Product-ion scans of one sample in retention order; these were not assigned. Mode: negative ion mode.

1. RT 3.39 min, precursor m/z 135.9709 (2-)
mass/charge, Abund
135.9710, 1.00
109.9420, 0.20
80.9649, 0.08
105.9603, 0.02
151.2055, 0.01
89.5942, 0.01
86.2725, 0.01
94.6608, 0.01
122.9303, 0.01
81.9716, 0.01
151.3065, 0.01
83.7662, 0.01
112.4739, 0.01
95.4563, 0.01

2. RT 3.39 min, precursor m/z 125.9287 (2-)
mass/charge, Abund
125.9288, 1.00
103.9344, 0.01
99.7527, 0.01
56.7510, 0.01
98.9196, 0.01
58.9538, 0.01
97.4688, 0.01
65.9418, 0.01
102.9150, 0.01
76.8168, 0.01
74.3447, 0.01
76.8199, 0.01
55.8034, 0.01
53.7807, 0.01

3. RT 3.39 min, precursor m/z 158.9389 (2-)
mass/charge, Abund
116.9285, 1.00
123.9020, 0.49
114.9492, 0.43
158.9390, 0.32
99.9257, 0.14
114.9202, 0.04

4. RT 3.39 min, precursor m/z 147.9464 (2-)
mass/charge, Abund
103.9567, 1.00
147.9467, 0.08

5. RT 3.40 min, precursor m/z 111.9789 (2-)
mass/charge, Abund
111.9792, 1.00
111.9752, 0.66
79.9570, 0.07
80.9564, 0.06
95.9522, 0.02
81.9643, 0.01
119.0918, 0.01
103.5414, 0.01
126.9042, 0.01
114.1590, 0.01
52.9276, 0.01
94.2380, 0.01
84.5640, 0.01
88.5897, 0.01

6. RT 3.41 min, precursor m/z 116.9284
mass/charge, Abund
116.9285, 1.00
99.9257, 0.11

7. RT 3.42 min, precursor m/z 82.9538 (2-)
mass/charge, Abund
82.9538, 1.00
66.9587, 0.04

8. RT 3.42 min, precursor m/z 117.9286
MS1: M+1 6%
mass/charge, Abund
117.9287, 1.00
100.9258, 0.08

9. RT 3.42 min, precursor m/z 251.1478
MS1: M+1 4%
mass/charge, Abund
251.1481, 1.00
116.9284, 0.01

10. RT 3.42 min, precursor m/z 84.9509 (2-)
mass/charge, Abund
84.9509, 1.00
68.9558, 0.04

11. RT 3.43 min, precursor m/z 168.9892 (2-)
mass/charge, Abund
168.9893, 1.00
110.9757, 0.12
149.2645, 0.07
108.2520, 0.06
135.5963, 0.06
153.5688, 0.06
125.8643, 0.06
77.9058, 0.06
81.5984, 0.06
73.4652, 0.06
107.3651, 0.06
145.1655, 0.05
52.3304, 0.05
93.6840, 0.05

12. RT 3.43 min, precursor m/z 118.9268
mass/charge, Abund
118.9268, 1.00
101.9241, 0.11
101.9299, 0.02
66.8853, 0.01

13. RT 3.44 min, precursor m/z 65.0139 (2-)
mass/charge, Abund
65.0140, 1.00
83.7350, 0.01

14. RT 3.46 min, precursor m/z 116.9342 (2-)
mass/charge, Abund
99.9257, 1.00

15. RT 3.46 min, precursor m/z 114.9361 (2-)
mass/charge, Abund
114.9361, 1.00
71.0134, 0.11
97.9313, 0.08

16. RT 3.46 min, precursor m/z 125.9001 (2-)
mass/charge, Abund
125.8998, 1.00
129.6704, 0.01
101.2148, 0.01
116.0459, 0.01
89.9279, 0.01
68.6487, 0.01
51.6535, 0.01
50.8283, 0.01

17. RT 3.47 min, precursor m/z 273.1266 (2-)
mass/charge, Abund
96.9600, 1.00
273.1271, 0.59
449.2938, 0.41
450.2976, 0.04
267.7575, 0.03

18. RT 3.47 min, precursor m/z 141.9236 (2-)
mass/charge, Abund
99.9258, 1.00
109.9339, 0.56
141.9237, 0.18
59.0132, 0.04

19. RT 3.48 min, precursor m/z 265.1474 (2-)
mass/charge, Abund
265.1475, 1.00
96.9600, 0.47
59.0132, 0.16
95.9522, 0.04
197.7529, 0.03
212.5173, 0.03
79.9569, 0.03
258.6442, 0.03
102.5772, 0.03
110.9799, 0.03
112.5935, 0.03
175.3131, 0.03
115.8971, 0.03
61.3999, 0.02

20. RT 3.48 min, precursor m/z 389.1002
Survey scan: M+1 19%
mass/charge, Abund
307.0976, 1.00
161.0244, 0.64
250.0631, 0.24
358.4375, 0.04
222.8539, 0.03
137.0967, 0.03
100.8811, 0.03

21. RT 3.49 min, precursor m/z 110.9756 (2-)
mass/charge, Abund
110.9757, 1.00
79.9570, 0.09
95.9521, 0.03
80.9648, 0.01

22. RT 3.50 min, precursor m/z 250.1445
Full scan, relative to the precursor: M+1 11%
mass/charge, Abund
250.1447, 1.00
250.0634, 0.01

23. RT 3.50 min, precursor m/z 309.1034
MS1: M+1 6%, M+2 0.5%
mass/charge, Abund
309.1035, 1.00
252.0695, 0.65
162.0278, 0.57
161.0244, 0.46
163.0290, 0.37
251.0668, 0.21
57.0340, 0.16
250.0633, 0.07
58.0374, 0.06

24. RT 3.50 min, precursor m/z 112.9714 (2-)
mass/charge, Abund
112.9715, 1.00
81.9528, 0.09
68.9953, 0.05
97.9480, 0.01
82.9607, 0.01

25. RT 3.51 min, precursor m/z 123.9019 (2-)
mass/charge, Abund
123.9020, 1.00
124.0075, 0.01
124.0402, 0.01
123.9341, 0.01

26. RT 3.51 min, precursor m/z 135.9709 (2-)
mass/charge, Abund
135.9709, 1.00
109.9420, 0.15
80.9648, 0.06
105.9604, 0.03
108.1263, 0.01
97.4160, 0.01
131.7358, 0.01
78.7799, 0.01
138.4966, 0.01
71.2481, 0.01
72.7659, 0.01
134.0599, 0.01
97.4199, 0.01
71.9991, 0.01

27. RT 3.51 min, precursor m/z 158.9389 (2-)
mass/charge, Abund
116.9285, 1.00
114.9492, 0.48
158.9390, 0.35
123.9020, 0.29
99.9256, 0.12
114.9202, 0.04

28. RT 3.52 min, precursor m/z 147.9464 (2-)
mass/charge, Abund
103.9566, 1.00
147.9466, 0.08

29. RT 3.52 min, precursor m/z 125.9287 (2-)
mass/charge, Abund
125.9288, 1.00
102.7225, 0.02
142.6388, 0.01
116.9862, 0.01
103.2841, 0.01
105.0376, 0.01
110.0823, 0.01
50.2148, 0.01
96.8767, 0.01
99.0326, 0.01
112.3684, 0.01
83.1788, 0.01
78.1889, 0.01
101.5036, 0.01

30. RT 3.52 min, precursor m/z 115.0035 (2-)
mass/charge, Abund
71.0134, 1.00
97.9313, 0.73
115.0034, 0.09

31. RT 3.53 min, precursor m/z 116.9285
mass/charge, Abund
116.9285, 1.00
99.9257, 0.11

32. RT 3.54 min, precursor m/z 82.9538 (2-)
mass/charge, Abund
82.9538, 1.00
66.9587, 0.03

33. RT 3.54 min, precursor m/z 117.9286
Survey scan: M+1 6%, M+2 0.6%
mass/charge, Abund
117.9287, 1.00
100.9258, 0.09

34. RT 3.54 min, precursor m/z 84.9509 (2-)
mass/charge, Abund
84.9509, 1.00
68.9558, 0.03

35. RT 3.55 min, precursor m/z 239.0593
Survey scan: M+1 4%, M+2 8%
mass/charge, Abund
223.0283, 1.00
91.0219, 0.10

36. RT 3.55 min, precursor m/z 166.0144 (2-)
mass/charge, Abund
166.0146, 1.00
150.0083, 0.23
136.0166, 0.16
149.0095, 0.03
120.0215, 0.02
128.1284, 0.02
102.3125, 0.02
108.0216, 0.02
133.8942, 0.02
140.6664, 0.01
135.3549, 0.01
149.0038, 0.01
79.0617, 0.01
85.8025, 0.01

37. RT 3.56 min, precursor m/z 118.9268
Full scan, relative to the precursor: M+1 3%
mass/charge, Abund
118.9269, 1.00
101.9241, 0.10
101.9298, 0.02
76.9697, 0.01
93.8834, 0.01

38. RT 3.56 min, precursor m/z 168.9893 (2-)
mass/charge, Abund
168.9893, 1.00
110.9757, 0.35
146.4631, 0.06
180.0399, 0.06
125.5318, 0.06
100.5749, 0.06
113.1004, 0.06
94.8320, 0.06
137.9810, 0.06
122.5473, 0.06
189.8159, 0.06
181.9310, 0.06
89.8926, 0.06
131.8485, 0.05

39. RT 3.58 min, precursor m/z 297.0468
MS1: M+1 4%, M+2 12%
mass/charge, Abund
297.0471, 1.00
149.0095, 0.58
281.0156, 0.45
264.9843, 0.39
282.9957, 0.04
223.0295, 0.02

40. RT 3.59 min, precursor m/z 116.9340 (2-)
mass/charge, Abund
99.9257, 1.00

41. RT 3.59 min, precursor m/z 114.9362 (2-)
mass/charge, Abund
114.9361, 1.00
71.0134, 0.10
97.9313, 0.07
71.0498, 0.01

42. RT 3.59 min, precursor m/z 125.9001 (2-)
mass/charge, Abund
125.8998, 1.00
120.2318, 0.01
104.3639, 0.01
104.2587, 0.01
81.1957, 0.01
89.3387, 0.01
90.9606, 0.01
82.9479, 0.01
65.4666, 0.01
51.2448, 0.01
57.3803, 0.01
56.8844, 0.01

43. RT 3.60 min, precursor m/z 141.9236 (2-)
mass/charge, Abund
99.9257, 1.00
109.9339, 0.51
141.9237, 0.22
59.0132, 0.15
60.0166, 0.14

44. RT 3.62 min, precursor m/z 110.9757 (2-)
mass/charge, Abund
110.9757, 1.00
79.9570, 0.09
95.9522, 0.02
80.9649, 0.02

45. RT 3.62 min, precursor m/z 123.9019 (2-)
mass/charge, Abund
123.9020, 1.00
123.9344, 0.02

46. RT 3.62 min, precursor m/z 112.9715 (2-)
mass/charge, Abund
112.9715, 1.00
68.9953, 0.09
81.9529, 0.06
97.9479, 0.02
82.9606, 0.01
57.8899, 0.01

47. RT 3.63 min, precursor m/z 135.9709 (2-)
mass/charge, Abund
135.9710, 1.00
109.9420, 0.19
80.9648, 0.06
105.9604, 0.02
109.8969, 0.01
141.3437, 0.01
115.3588, 0.01
63.7135, 0.01
55.8738, 0.01
50.2901, 0.01
52.6117, 0.01

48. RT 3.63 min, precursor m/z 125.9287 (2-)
mass/charge, Abund
125.9288, 1.00
94.1198, 0.02
135.6433, 0.01
136.1162, 0.01
142.0864, 0.01
51.3720, 0.01
117.0686, 0.01
114.8827, 0.01
63.8330, 0.01
69.1818, 0.01
132.1447, 0.01
59.8061, 0.01
62.8005, 0.01
64.4776, 0.01

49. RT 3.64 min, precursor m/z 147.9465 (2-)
mass/charge, Abund
103.9567, 1.00
147.9466, 0.08

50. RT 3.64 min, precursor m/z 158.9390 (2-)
mass/charge, Abund
116.9285, 1.00
123.9020, 0.47
114.9493, 0.46
158.9391, 0.38
99.9257, 0.12
114.9198, 0.05
91.6339, 0.03

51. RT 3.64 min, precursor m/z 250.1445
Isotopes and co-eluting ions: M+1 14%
mass/charge, Abund
250.1446, 1.00
246.1596, 0.01
115.8705, 0.01
164.9597, 0.01
137.8939, 0.01
55.9931, 0.01

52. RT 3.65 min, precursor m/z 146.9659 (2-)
mass/charge, Abund
61.9878, 1.00

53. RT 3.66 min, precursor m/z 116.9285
mass/charge, Abund
116.9285, 1.00
99.9257, 0.10

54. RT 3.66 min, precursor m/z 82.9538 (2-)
mass/charge, Abund
82.9539, 1.00
66.9587, 0.03

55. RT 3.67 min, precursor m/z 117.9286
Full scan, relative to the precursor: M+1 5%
mass/charge, Abund
117.9287, 1.00
100.9258, 0.11

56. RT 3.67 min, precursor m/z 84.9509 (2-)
mass/charge, Abund
84.9509, 1.00
68.9558, 0.03

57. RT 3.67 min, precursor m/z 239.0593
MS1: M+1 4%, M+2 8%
mass/charge, Abund
223.0283, 1.00
91.0219, 0.08

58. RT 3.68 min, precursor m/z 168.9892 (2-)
mass/charge, Abund
168.9895, 1.00
134.8652, 0.10
188.4018, 0.07
87.2305, 0.07
163.4000, 0.06
51.1702, 0.06
181.6311, 0.06
88.2168, 0.06
123.3436, 0.06
176.9448, 0.06
52.2553, 0.06
100.6608, 0.06
94.1775, 0.06
123.0934, 0.06

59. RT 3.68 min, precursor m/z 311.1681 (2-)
mass/charge, Abund
311.1686, 1.00
183.0120, 0.06
189.6686, 0.01
114.7309, 0.01
206.0921, 0.01
65.2611, 0.01
198.7904, 0.01
238.5011, 0.01
207.1667, 0.01
113.7133, 0.01
167.8745, 0.01
179.4126, 0.01
105.6310, 0.01
90.8549, 0.01

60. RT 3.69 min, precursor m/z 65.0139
mass/charge, Abund
65.0140, 1.00
64.0063, 0.05
64.9891, 0.01

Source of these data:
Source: Mus musculus
MS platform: Thermo Exactive Plus Orbitrap
Study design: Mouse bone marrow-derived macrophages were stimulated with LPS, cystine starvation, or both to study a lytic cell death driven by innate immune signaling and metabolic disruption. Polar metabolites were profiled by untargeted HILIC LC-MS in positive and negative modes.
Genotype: wild type
Material: bone marrow-derived macrophages
Time: 9 h
Method: HILIC, negative mode
Treatment: cystine starvation plus LPS
Study: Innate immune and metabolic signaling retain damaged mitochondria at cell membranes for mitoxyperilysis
